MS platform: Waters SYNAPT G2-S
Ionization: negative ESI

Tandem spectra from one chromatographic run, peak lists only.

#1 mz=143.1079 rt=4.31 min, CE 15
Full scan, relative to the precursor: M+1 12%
m_z: [50.0396, 51.9800, 57.9193, 67.9824, 71.8906, 85.0869, 111.0822, 112.9065, 112.9950, 117.0786, 130.8714, 131.0332, 134.8555]
RelativeIntensity: [558, 628, 415, 512, 860, 651, 326, 1000, 442, 582, 744, 884, 977]

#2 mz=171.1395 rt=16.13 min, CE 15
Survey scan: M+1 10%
m_z: [59.9181, 67.9096, 70.0614, 82.8853, 82.9318, 87.0742, 89.0968, 91.1194, 92.9106, 136.9369, 143.9253, 150.1465, 152.0463, 154.1049, 157.9663, 159.8738, 160.9031, 162.1760, 163.0572, 168.9156]
RelativeIntensity: [514, 318, 364, 931, 341, 1000, 386, 795, 705, 636, 795, 613, 523, 455, 544, 432, 432, 432, 682, 364]

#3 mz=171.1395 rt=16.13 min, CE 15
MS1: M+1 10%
m_z: [72.0859, 83.3397, 171.1376]
RelativeIntensity: [1000, 591, 727]

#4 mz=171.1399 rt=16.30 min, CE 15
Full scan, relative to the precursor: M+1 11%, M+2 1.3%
m_z: [50.0270, 52.0704, 52.9041, 53.9968, 57.0056, 74.8823, 81.0208, 84.9921, 89.0076, 92.0060, 98.8624, 114.1239, 121.8619, 126.1671, 140.1231, 149.1396, 153.9916, 156.1936, 171.1398]
RelativeIntensity: [254, 582, 911, 311, 209, 940, 284, 224, 522, 299, 254, 269, 358, 224, 239, 239, 403, 433, 1000]

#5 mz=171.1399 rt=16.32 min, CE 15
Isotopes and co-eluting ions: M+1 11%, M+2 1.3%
m_z: [86.8413, 146.4639]
RelativeIntensity: [790, 1000]

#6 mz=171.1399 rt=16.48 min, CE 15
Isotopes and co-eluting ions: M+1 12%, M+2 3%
m_z: [52.0023, 60.0838, 85.8897, 90.9458, 94.0359, 97.9296, 98.0422, 99.9826, 103.0609, 123.1607, 137.1265, 139.1420, 144.9134, 154.1967, 167.1806, 171.1407]
RelativeIntensity: [256, 879, 464, 276, 310, 310, 276, 345, 362, 483, 328, 552, 483, 345, 845, 1000]

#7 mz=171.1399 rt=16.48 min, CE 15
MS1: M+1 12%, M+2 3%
m_z: [142.1142, 152.9886, 171.1390]
RelativeIntensity: [826, 1000, 913]
